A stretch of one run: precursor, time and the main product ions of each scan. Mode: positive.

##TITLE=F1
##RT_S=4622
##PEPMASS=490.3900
481.5783 <60>
473.4120 <458>
472.4373 <950>
471.7334 <48>
455.4005 <170>
454.4442 <93>
446.4220 <53>
445.3783 <606>
444.4754 <49>
439.3747 <52>
434.4322 <60>
433.4498 <54>
432.4031 <142>
430.4390 <154>
427.3749 <101>
414.2650 <64>
391.2493 <999>
385.1058 <54>
373.3345 <57>
289.2200 <65>
286.3461 <52>
122.9872 <71>

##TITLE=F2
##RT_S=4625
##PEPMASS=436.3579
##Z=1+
419.2209 <70>
418.2911 <147>
417.3384 <44>
391.2302 <999>
324.9057 <35>
100.0994 <492>

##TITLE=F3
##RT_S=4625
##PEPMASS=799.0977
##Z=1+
740.5721 <39>
739.5603 <48>
612.6986 <30>
574.7897 <32>
493.1095 <33>
429.0631 <180>
428.0733 <44>
360.8654 <30>
314.9215 <51>
312.9225 <39>
185.0759 <58>
184.0720 <999>
146.9817 <65>
107.0785 <33>
100.1116 <136>

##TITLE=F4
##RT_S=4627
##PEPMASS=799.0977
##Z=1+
782.8145 <136>
781.8208 <915>
780.9294 <655>
765.9949 <144>
763.8073 <173>
762.9041 <85>
756.7391 <106>
755.4026 <105>
741.7721 <116>
740.6693 <631>
739.7783 <999>
739.1450 <418>
738.1451 <86>
657.7185 <267>
613.6041 <110>
604.9105 <82>
593.4232 <92>
553.6644 <96>
525.5268 <80>
429.1361 <163>
380.4574 <82>
183.9806 <391>

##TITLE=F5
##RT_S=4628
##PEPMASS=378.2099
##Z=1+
361.2497 <437>
360.3585 <999>
359.3449 <134>
342.0967 <71>
333.2653 <169>
332.2505 <130>
325.2305 <73>
320.2351 <115>
319.1212 <93>
318.3164 <145>
304.2115 <94>
300.3331 <73>
279.2361 <68>
248.1499 <195>
191.1796 <70>
141.1485 <78>
123.0592 <97>
115.1151 <102>
113.1157 <86>
101.0871 <82>
99.0598 <154>
97.1185 <113>

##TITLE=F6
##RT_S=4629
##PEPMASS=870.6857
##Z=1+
853.8688 <178>
852.8784 <239>
852.0791 <165>
835.8002 <31>
834.8673 <56>
812.6477 <104>
811.8077 <34>
810.7152 <43>
785.6377 <61>
608.3738 <34>
599.6055 <66>
575.6442 <53>
573.5018 <40>
549.6049 <44>
184.8353 <34>
183.9899 <999>

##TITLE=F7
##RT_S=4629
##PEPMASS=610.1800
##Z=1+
418.9932 <114>
415.0351 <37>
400.9822 <251>
355.0675 <675>
344.9738 <143>
326.9637 <31>
311.2939 <34>
299.0599 <400>
285.0079 <999>
283.2614 <133>
281.0495 <292>
268.9767 <48>
266.9973 <147>
239.0932 <266>
225.0416 <72>
221.0827 <490>
167.0543 <107>
149.0439 <477>
100.1116 <93>

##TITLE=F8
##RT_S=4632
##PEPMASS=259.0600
242.2018 <370>
241.2736 <999>
240.2745 <69>
225.1879 <72>
217.1189 <143>
216.1016 <94>
213.1228 <121>
206.2432 <68>
203.8657 <47>
203.1760 <147>
201.2503 <193>
199.1227 <383>
189.0854 <49>
187.2184 <99>
185.1686 <88>
182.2017 <143>
169.1538 <42>
157.0873 <59>
147.1662 <98>
137.0930 <86>
124.0339 <50>
117.1192 <142>

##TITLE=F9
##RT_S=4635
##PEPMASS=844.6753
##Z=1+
827.9043 <31>
826.9279 <224>
826.2188 <82>
659.7039 <57>
185.0159 <63>
183.9592 <999>

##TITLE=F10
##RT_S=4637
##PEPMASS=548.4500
540.0409 <65>
531.4664 <468>
530.6086 <999>
529.7053 <208>
513.2593 <65>
512.1702 <87>
506.4657 <63>
503.5150 <77>
502.7241 <65>
491.5478 <58>
490.4592 <159>
489.5217 <110>
488.4198 <79>
475.4098 <163>
464.3990 <54>
449.4118 <538>
448.3409 <142>
418.3572 <147>
404.3518 <69>
341.2913 <77>
306.2091 <52>
305.1570 <103>

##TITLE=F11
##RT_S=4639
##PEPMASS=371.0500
355.0216 <999>
353.2092 <316>
352.3066 <94>
328.9875 <773>
313.1137 <43>
311.1533 <98>
310.3782 <38>
295.0177 <81>
283.0911 <58>
259.1854 <412>
241.1581 <131>
195.0717 <156>
146.9885 <107>
128.9678 <152>
106.1427 <35>
100.1376 <37>

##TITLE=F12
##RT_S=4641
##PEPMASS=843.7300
826.8641 <76>
825.8260 <505>
797.9070 <33>
783.8060 <83>
183.9983 <999>

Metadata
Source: Mus musculus
Instrument: LTQ Orbitrap Velos
Preparation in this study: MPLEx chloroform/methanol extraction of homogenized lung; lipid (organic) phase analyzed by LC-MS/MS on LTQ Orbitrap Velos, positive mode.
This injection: material: lung; method: lipidomics LC-MS/MS positive mode, LTQ Orbitrap Velos; time: 7 days
Dataset: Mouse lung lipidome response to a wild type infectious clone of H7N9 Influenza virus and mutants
